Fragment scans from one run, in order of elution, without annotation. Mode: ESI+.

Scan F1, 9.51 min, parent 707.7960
data:
  707.7920: 100
  329.1552: 3
  255.1166: 3
  237.1060: 2
  211.0912: 2
  197.0764: 2
  195.0977: 2
  181.0812: 2
  175.1297: 3
  157.1199: 2
  137.0557: 3
  123.0394: 4
  117.0897: 3
  115.0743: 2

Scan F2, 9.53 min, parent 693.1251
data:
  693.1210: 100
  563.3699: 2
  329.1538: 4
  255.1162: 3
  211.0929: 3
  195.0960: 3
  193.0824: 3
  181.0825: 3
  175.1307: 4
  137.0552: 3
  123.0405: 3
  117.0899: 5
  115.0746: 3
  99.0805: 2

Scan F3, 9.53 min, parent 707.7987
data:
  707.7961: 100
  505.3255: 2
  447.2899: 3
  403.1944: 2
  393.2055: 3
  329.1551: 3
  271.1118: 2
  255.1166: 3
  197.0757: 3
  175.1310: 2
  137.0568: 2
  123.0400: 3
  117.0895: 5
  115.0742: 2

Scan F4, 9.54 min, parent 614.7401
data:
  614.7377: 100
  329.1538: 10
  311.1442: 7
  255.1182: 6
  253.1006: 6
  251.1226: 6
  209.0781: 6
  197.0744: 6
  195.0984: 6
  193.0823: 6
  181.0809: 7
  137.0556: 9
  123.0412: 12
  117.0901: 6

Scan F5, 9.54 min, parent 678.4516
data:
  678.4462: 100
  676.4332: 3
  676.1822: 9
  675.9294: 15
  675.6788: 17
  675.5079: 3
  675.4279: 15
  209.0775: 4
  197.0753: 4
  181.0815: 3
  175.1313: 4
  157.1205: 3
  123.0405: 6
  117.0902: 4

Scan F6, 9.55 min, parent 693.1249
data:
  693.1211: 100
  505.3255: 2
  447.2801: 3
  389.2423: 3
  329.1560: 3
  211.0933: 2
  197.0777: 2
  175.1311: 4
  157.1214: 2
  137.0552: 3
  123.0408: 4
  117.0897: 4
  115.0744: 3
  87.0440: 3

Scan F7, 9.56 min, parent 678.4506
data:
  678.4453: 100
  676.4296: 4
  676.1775: 7
  675.9294: 13
  675.6780: 12
  675.4255: 10
  329.1537: 3
  255.1175: 2
  197.0754: 3
  193.0818: 3
  181.0813: 3
  137.0547: 3
  123.0404: 4
  117.0899: 4

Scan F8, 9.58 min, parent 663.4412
data:
  663.4366: 100
  661.5223: 3
  660.5119: 3
  551.3248: 3
  389.2499: 3
  233.1728: 3
  197.0759: 4
  195.0981: 3
  175.1327: 6
  137.0560: 4
  123.0400: 6
  117.0896: 7
  108.0847: 3
  87.0444: 3

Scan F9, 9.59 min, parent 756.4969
data:
  756.4941: 100
  753.4847: 2
  255.1201: 2
  237.1057: 2
  209.0761: 2
  207.0962: 2
  195.1009: 1
  175.1312: 2
  137.0559: 2
  133.0852: 2
  123.0396: 2
  117.0892: 3
  99.0803: 2
  87.0434: 1

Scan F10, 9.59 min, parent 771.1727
data:
  771.1694: 100
  769.5046: 2
  769.2568: 3
  769.0089: 2
  195.0971: 2
  177.1106: 2
  175.1306: 2
  157.1213: 2
  137.0563: 2
  133.0849: 2
  123.0412: 3
  117.0910: 2
  99.0793: 2
  87.0444: 2

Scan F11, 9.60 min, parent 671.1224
data:
  669.5336: 53
  621.4143: 51
  447.2888: 90
  425.2568: 65
  389.2447: 58
  329.1546: 71
  255.1189: 59
  197.0768: 64
  181.0820: 78
  175.1311: 85
  137.0565: 56
  123.0409: 100
  117.0894: 88
  87.0437: 52

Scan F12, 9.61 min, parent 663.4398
data:
  663.4373: 100
  661.5334: 2
  551.3317: 2
  505.3296: 4
  447.2882: 3
  389.2523: 2
  329.1552: 2
  255.1175: 2
  197.0788: 3
  195.0965: 3
  175.1309: 4
  123.0413: 4
  117.0907: 2
  115.0744: 2

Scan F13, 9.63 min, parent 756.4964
data:
  756.4951: 100
  237.1078: 2
  211.0930: 2
  209.0791: 2
  197.0767: 3
  181.0819: 2
  175.1312: 2
  157.1206: 2
  137.0562: 3
  133.0828: 2
  123.0405: 4
  117.0900: 2
  115.0752: 2
  99.0803: 2

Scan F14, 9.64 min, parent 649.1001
data:
  649.0955: 100
  647.4460: 2
  447.2896: 2
  389.2488: 3
  329.1555: 4
  237.1071: 2
  195.0980: 3
  183.0587: 2
  181.0807: 3
  175.1302: 3
  137.0572: 2
  123.0411: 5
  117.0904: 4
  115.0747: 4

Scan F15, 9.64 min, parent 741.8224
data:
  741.8191: 100
  255.1169: 2
  237.1094: 2
  197.0771: 2
  195.0971: 2
  193.0811: 2
  181.0824: 2
  175.1322: 2
  157.1208: 2
  144.0756: 1
  133.0844: 2
  123.0414: 4
  117.0900: 2
  99.0804: 1

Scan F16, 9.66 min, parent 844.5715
data:
  844.5715: 100
  737.4961: 1
  679.4561: 2
  621.4111: 2
  563.3672: 1
  505.3316: 2
  447.2861: 2
  389.2484: 2
  195.0964: 1
  175.1310: 2
  157.1206: 1
  123.0395: 1
  117.0898: 2
  115.0738: 1

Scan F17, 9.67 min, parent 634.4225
data:
  634.4178: 100
  632.1535: 7
  631.9012: 9
  631.6528: 15
  631.4012: 13
  447.2879: 3
  329.1544: 4
  255.1173: 4
  197.0763: 5
  195.0963: 3
  175.1317: 3
  137.0560: 3
  123.0401: 5
  117.0894: 5

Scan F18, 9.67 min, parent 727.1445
data:
  727.1404: 100
  725.4790: 6
  725.2284: 6
  724.9738: 4
  723.4553: 2
  237.1083: 2
  209.0765: 2
  197.0758: 2
  175.1309: 2
  137.0546: 3
  133.0832: 2
  123.0397: 3
  117.0891: 3
  99.0798: 2

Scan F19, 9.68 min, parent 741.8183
data:
  741.8165: 100
  505.3282: 2
  389.2443: 2
  385.1801: 2
  329.1541: 2
  255.1181: 2
  197.0771: 2
  195.0970: 2
  181.0802: 2
  175.1315: 2
  137.0552: 3
  123.0402: 4
  117.0898: 3
  99.0795: 2

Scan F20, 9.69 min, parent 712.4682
data:
  712.4641: 100
  447.2787: 2
  237.1070: 2
  209.0760: 2
  197.0783: 2
  195.0953: 2
  181.0814: 2
  177.1108: 1
  175.1314: 1
  137.0555: 2
  123.0399: 4
  117.0899: 3
  115.0739: 2
  99.0796: 3

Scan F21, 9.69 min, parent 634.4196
data:
  634.4168: 100
  632.1542: 3
  631.9037: 6
  631.6520: 10
  631.3989: 5
  621.4134: 2
  505.3258: 2
  447.2877: 2
  389.2513: 2
  329.1515: 5
  255.1158: 2
  197.0766: 2
  181.0804: 2
  123.0399: 5

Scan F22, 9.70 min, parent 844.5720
data:
  844.5705: 100
  790.8497: 3
  790.5151: 4
  790.1788: 3
  737.4888: 1
  679.4501: 2
  621.4129: 2
  563.3701: 2
  505.3291: 1
  447.2871: 2
  389.2463: 2
  175.1309: 2
  123.0402: 1
  117.0891: 2

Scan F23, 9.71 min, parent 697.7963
data:
  697.7891: 100
  341.1545: 2
  329.1517: 2
  209.0758: 2
  197.0742: 2
  181.0807: 3
  175.1312: 4
  157.1189: 2
  137.0550: 2
  133.0834: 2
  123.0396: 4
  117.0889: 3
  115.0733: 2
  87.0442: 2

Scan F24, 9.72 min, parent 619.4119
data:
  619.4102: 100
  558.0122: 26
  541.0049: 5
  540.0006: 80
  477.9849: 29
  475.9901: 18
  457.9787: 5
  455.9824: 18
  415.9663: 11
  413.9731: 11
  393.9676: 16
  351.9553: 5
  331.9507: 8
  123.0392: 5

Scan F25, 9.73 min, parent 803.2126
data:
  803.2122: 100
  800.8488: 3
  800.5182: 10
  800.1826: 16
  799.8473: 20
  799.5143: 12
  795.5405: 3
  583.3835: 3
  525.3467: 3
  496.3273: 3
  438.2841: 4
  380.2414: 3
  175.1303: 4
  117.0897: 5

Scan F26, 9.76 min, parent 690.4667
data:
  688.9570: 63
  688.7094: 58
  688.4528: 63
  512.3143: 54
  505.3295: 63
  454.2809: 55
  425.2595: 53
  396.2354: 49
  329.1569: 100
  195.0966: 61
  181.0824: 49
  175.1312: 70
  123.0408: 91
  117.0896: 59

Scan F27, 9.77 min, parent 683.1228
data:
  683.1209: 100
  679.9407: 2
  679.6862: 4
  679.4454: 3
  505.3350: 2
  447.2901: 2
  432.2695: 2
  389.2513: 2
  197.0784: 1
  175.1332: 2
  137.0573: 2
  133.0856: 2
  123.0419: 4
  117.0901: 3

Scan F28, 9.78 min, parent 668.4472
data:
  668.4428: 100
  666.6955: 14
  666.4445: 8
  505.3312: 3
  447.2903: 2
  389.2500: 3
  255.1192: 3
  237.1073: 3
  209.0794: 2
  175.1319: 3
  137.0571: 3
  133.0863: 2
  123.0409: 4
  117.0901: 3

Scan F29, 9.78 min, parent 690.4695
data:
  688.9634: 52
  688.7070: 54
  483.3014: 52
  447.2900: 66
  409.2657: 39
  396.2407: 58
  389.2520: 55
  385.1903: 40
  329.1557: 73
  305.1583: 41
  197.0769: 45
  181.0825: 46
  123.0407: 100
  117.0904: 77

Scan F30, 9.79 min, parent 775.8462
data:
  775.8445: 100
  773.0122: 1
  772.5039: 2
  329.1572: 1
  209.0765: 2
  197.0771: 2
  195.0960: 1
  181.0820: 2
  175.1321: 2
  137.0567: 2
  123.0407: 2
  117.0907: 3
  115.0739: 2
  99.0796: 2

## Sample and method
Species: Mus musculus
Acquired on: maXis
Study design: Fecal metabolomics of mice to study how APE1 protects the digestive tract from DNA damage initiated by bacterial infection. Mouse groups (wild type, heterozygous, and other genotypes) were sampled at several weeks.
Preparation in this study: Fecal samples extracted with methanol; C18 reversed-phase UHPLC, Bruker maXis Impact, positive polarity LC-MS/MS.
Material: feces
Extract: methanol
Method: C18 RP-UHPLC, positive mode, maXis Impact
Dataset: SEED Mouse Fecal
Tags: mouse, fecal, SEED
Repository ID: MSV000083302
